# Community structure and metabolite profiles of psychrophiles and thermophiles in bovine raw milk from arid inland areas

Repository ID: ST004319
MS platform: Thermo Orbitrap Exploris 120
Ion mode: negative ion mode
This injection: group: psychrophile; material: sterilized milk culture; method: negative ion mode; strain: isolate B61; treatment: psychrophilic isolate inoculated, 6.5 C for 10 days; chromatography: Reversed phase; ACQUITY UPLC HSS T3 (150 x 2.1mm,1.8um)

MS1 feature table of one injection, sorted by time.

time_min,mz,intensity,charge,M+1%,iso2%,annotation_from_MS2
5.64,117.929,2.6e5,-,-,-,
5.65,422.080,3.1e5,1,29,-,
5.65,455.028,2.3e5,-,-,-,
5.68,353.201,6.8e6,1,18,3,
5.68,755.340,4.1e5,1,47,32,
5.70,511.097,4.9e5,1,16,-,
5.70,528.087,2.2e5,1,18,-,
5.72,325.185,1.1e7,1,20,4,
5.72,425.110,5.5e5,1,31,7,
5.72,727.324,5.5e5,1,58,34,
5.74,293.180,7.4e6,1,15,4,
5.74,695.319,8.5e5,1,48,28,
5.74,393.105,2.4e5,1,29,-,
5.74,773.296,2.3e5,1,51,44,
5.75,397.227,4.0e6,1,20,3,
5.78,421.227,1.0e6,1,25,-,C20H37O7S-
5.79,116.929,2.4e6,-,-,-,
5.79,420.251,3.0e6,1,25,4,
5.79,267.197,6.8e5,1,17,-,
5.79,492.181,6.4e5,1,33,8,
5.79,592.100,2.2e5,1,22,-,
5.80,374.245,1.2e6,1,24,3,
5.80,437.241,6.1e5,1,24,-,
5.80,410.222,5.9e5,1,21,31,
5.80,575.110,4.1e5,1,19,-,
5.80,441.253,2.2e6,1,22,2,
5.80,100.934,1.5e6,-,-,-,
5.80,117.929,3.1e5,-,-,-,
5.84,585.209,3.3e5,1,35,12,
5.85,485.283,8.4e6,1,29,5,
5.85,559.179,1.1e6,1,34,7,
5.85,887.422,8.4e5,1,68,33,
5.85,558.183,2.6e5,-,-,-,
5.85,459.203,1.4e6,1,29,5,
5.86,134.895,1.6e6,-,-,-,
5.87,575.053,2.8e5,1,41,57,
5.87,515.086,8.3e5,1,40,-,
5.87,529.306,6.4e5,1,27,6,
5.87,453.199,4.1e5,1,23,10,
5.88,116.929,2.0e6,-,-,-,
5.88,639.122,2.8e5,1,23,-,
5.90,573.332,3.1e5,1,29,-,
5.90,171.832,2.1e5,-,-,-,
5.91,134.895,1.8e6,-,-,-,
5.91,194.083,2.1e5,1,15,-,
5.91,339.200,9.1e6,1,21,4,
5.91,741.340,4.7e5,1,47,31,
5.91,439.125,2.7e5,1,34,-,
5.92,167.837,2.8e5,-,-,-,
5.93,169.834,3.5e5,-,-,-,
5.93,371.066,4.3e5,1,26,21,
5.93,271.228,3.9e5,1,21,-,C16H31O3-
5.95,557.164,6.0e5,1,33,9,
5.95,332.245,4.1e5,1,20,-,
5.95,703.135,2.3e5,1,25,-,
5.97,459.203,4.1e5,1,31,8,
5.97,337.206,5.4e6,1,19,2,
5.97,739.345,4.2e5,1,47,-,
5.98,537.273,2.2e5,1,38,-,
5.99,517.083,5.0e5,1,33,-,
5.99,491.267,4.6e5,1,36,-,
5.99,542.105,2.9e5,-,-,-,
5.99,527.244,2.3e5,1,32,31,
6.00,499.072,8.1e5,-,-,-,
6.00,437.108,3.7e6,1,30,-,
6.00,639.122,2.8e5,1,24,-,
6.02,371.066,2.7e5,1,27,-,
6.02,767.149,2.2e5,1,24,-,
6.02,439.105,1.8e6,1,27,-,
6.05,339.167,6.5e5,1,20,7,
6.05,293.161,2.8e5,1,17,-,
6.05,329.138,2.5e5,1,12,41,
6.06,703.135,2.9e5,-,-,-,
6.06,269.213,2.3e5,1,21,-,
6.07,473.283,3.8e6,1,31,6,
6.07,517.126,1.6e6,1,20,-,
6.07,875.422,6.1e5,1,69,42,
6.08,617.157,3.4e5,1,25,-,
6.09,381.232,3.8e6,1,21,3,
6.10,332.281,2.6e5,1,22,-,
6.12,464.127,2.5e6,1,31,-,
6.13,497.075,1.5e6,1,40,-,
6.13,321.211,6.2e5,1,20,-,
6.13,767.149,3.2e5,1,24,-,
6.14,581.139,4.6e6,1,22,3,
6.14,134.895,2.7e6,-,-,-,
6.14,441.102,2.2e5,-,-,-,
6.15,681.169,4.7e5,1,24,-,
6.15,500.073,2.7e5,-,-,-,
6.15,466.124,4.2e5,-,-,-,
6.16,425.258,2.5e6,1,23,3,
6.17,872.450,2.5e6,1,51,44,
6.17,533.121,1.7e6,1,18,-,
6.17,882.478,2.4e5,1,53,-,
6.18,313.079,1.1e7,1,23,14,
6.18,297.048,1.4e6,-,-,-,
6.18,831.160,3.5e5,1,31,-,
6.18,359.084,2.8e5,1,22,-,
6.18,298.047,2.5e5,-,-,-,
6.18,299.044,2.1e5,-,-,-,
6.19,116.929,2.1e6,-,-,-,
6.20,645.152,7.1e6,1,23,3,
6.20,745.182,5.2e5,1,22,-,
6.20,635.123,3.1e5,1,24,35,
6.21,717.083,3.2e5,1,38,-,
6.21,469.285,1.4e6,1,22,3,
6.21,448.138,9.0e5,-,-,-,
6.22,591.464,3.3e5,-,-,-,
6.23,295.141,5.3e6,1,16,7,
6.23,249.135,2.5e6,1,7,7,
6.23,895.172,4.0e5,1,25,-,
6.23,597.134,4.0e6,1,22,3,
6.23,134.895,3.0e6,-,-,-,
6.23,116.929,2.1e6,-,-,-,
6.23,160.936,2.7e5,-,-,-,
6.23,525.094,2.1e5,-,-,-,
6.24,614.121,3.4e5,-,-,-,
6.24,285.112,2.2e5,-,-,-,
6.25,269.213,7.8e5,1,17,-,C16H29O3-
6.25,513.311,6.8e5,1,31,-,
6.25,809.194,4.3e5,1,37,-,
6.25,134.895,2.7e6,-,-,-,
6.25,709.164,6.9e6,1,25,4,
6.25,781.095,4.3e5,1,38,-,
6.25,699.136,3.6e5,1,26,36,
6.25,809.090,3.3e5,1,46,-,
6.25,465.326,2.6e5,1,27,-,
6.26,524.094,5.5e5,-,-,-,
6.26,483.206,2.4e5,1,22,-,
6.27,449.134,4.3e5,-,-,-,
6.27,959.185,3.0e5,1,28,-,
6.27,557.338,4.1e5,1,32,-,
6.28,271.228,2.9e5,-,-,-,
6.29,661.147,4.4e6,1,25,4,
6.29,666.061,5.4e5,1,55,14,
6.29,678.137,4.7e5,1,26,-,
6.29,601.364,2.3e5,1,34,-,
6.29,651.118,2.2e5,-,-,-,
6.29,873.206,3.9e5,1,32,-,
6.30,790.169,8.2e5,-,-,-,
6.30,144.924,6.0e5,-,-,-,
6.30,773.177,5.9e6,1,26,4,
6.30,116.929,2.3e6,-,-,-,
6.30,873.102,5.9e5,1,43,11,
6.30,845.107,4.4e5,1,40,11,
6.30,135.895,4.3e5,-,-,-,
6.31,763.148,3.6e5,1,26,32,
6.31,402.132,2.6e5,-,-,-,
6.32,447.137,2.8e6,-,-,-,
6.32,101.934,2.2e5,-,-,-,
6.33,937.217,2.6e5,1,47,-,
6.33,725.159,3.0e6,1,32,-,
6.33,920.450,2.2e6,1,59,49,
6.33,401.131,8.3e5,-,-,-,
6.33,930.479,3.0e5,1,60,-,
6.34,365.237,4.0e5,1,19,-,
6.34,742.149,3.7e5,1,32,-,
6.34,937.115,6.8e5,1,42,13,
6.35,909.119,4.0e5,1,49,14,
6.35,827.160,3.1e5,1,34,35,
6.38,789.172,2.1e6,-,-,-,
6.38,535.133,3.8e5,1,20,-,
6.38,806.162,2.4e5,1,35,-,
6.39,327.113,5.1e5,-,-,-,
6.39,297.244,3.5e5,-,-,-,
6.41,853.184,1.6e6,1,51,-,
6.41,508.105,2.5e5,-,-,-,
6.41,953.109,2.3e5,1,34,-,
6.41,599.146,5.4e5,1,23,-,
6.41,581.014,3.5e5,1,18,73,
6.41,870.174,2.3e5,1,34,-,
6.41,669.416,2.2e5,1,37,-,
6.42,223.029,3.9e5,-,-,-,
6.44,917.196,1.2e6,-,-,-,
6.44,409.263,3.3e5,1,24,-,
6.44,937.217,3.1e5,-,-,-,
6.45,221.155,8.8e5,1,14,-,
6.46,981.209,7.4e5,-,-,-,
6.46,645.028,6.7e5,1,21,61,
6.46,663.159,4.7e5,1,29,-,
6.46,373.046,3.6e5,1,22,18,
6.46,419.051,2.9e5,1,37,26,
6.47,647.093,2.5e5,-,-,-,
6.48,837.189,4.9e6,1,31,6,
6.48,507.104,6.0e5,-,-,-,
6.48,789.172,1.2e6,-,-,-,
6.49,727.171,3.7e5,1,28,-,
6.49,891.172,2.9e5,-,-,-,
6.50,709.040,4.7e5,1,18,65,
6.51,901.201,5.7e6,1,33,6,
6.51,918.194,8.0e5,-,-,-,
6.51,135.895,4.4e5,-,-,-,
6.51,973.132,3.8e5,-,-,-,
6.51,100.135,2.7e5,-,-,-,
6.51,425.198,3.3e5,-,-,-,
6.52,955.184,3.5e5,1,35,30,
6.52,965.214,5.5e6,1,33,6,
6.52,233.155,4.2e6,1,16,-,
6.52,853.184,1.3e6,-,-,-,
6.52,791.182,4.0e5,1,20,-,
